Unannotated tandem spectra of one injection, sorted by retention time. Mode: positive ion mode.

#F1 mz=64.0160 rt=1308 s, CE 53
52.7654/879
55.5343/708
57.6553/656
62.1567/700
64.0184/999

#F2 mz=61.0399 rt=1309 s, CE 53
51.7901/125
56.7105/109
61.0400/999

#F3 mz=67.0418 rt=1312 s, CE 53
54.8703/925
56.7245/999

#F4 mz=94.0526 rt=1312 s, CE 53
52.0184/999
53.6350/392
53.7145/472
59.9649/520
66.5407/422
77.7156/467

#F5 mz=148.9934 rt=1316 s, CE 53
51.0843/703
57.0036/644
67.5334/801
73.2928/860
85.1469/887
88.2968/999
90.9895/932
96.7633/928
141.6414/909

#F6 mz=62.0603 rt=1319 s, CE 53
59.7167/109
62.0604/999

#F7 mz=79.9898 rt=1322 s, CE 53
52.3992/999
58.9289/929

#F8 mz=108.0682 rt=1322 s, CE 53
50.9954/222
61.7736/220
62.9999/999
70.6588/223
96.3950/232

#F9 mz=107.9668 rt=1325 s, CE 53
62.9999/999
63.0658/253

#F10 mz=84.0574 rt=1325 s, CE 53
56.0499/999
57.9803/276

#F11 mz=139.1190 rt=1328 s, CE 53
92.0027/421
92.1103/999
123.0916/168

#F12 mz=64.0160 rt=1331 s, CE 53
51.5075/914
54.6491/999
59.0158/941
62.4331/908
64.0182/973

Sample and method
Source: Mus musculus
MS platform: Thermo Q Exactive Orbitrap
Treatment: vehicle (saline)
Time: 4 h after injection
Material: duodenum intestinal content
This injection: treatment group: Vehicle; chromatography: HILIC; Merck SeQuant ZIC-HILIC (150 x 2.1 mm, 5 µm); sample source: Intestinal content
Data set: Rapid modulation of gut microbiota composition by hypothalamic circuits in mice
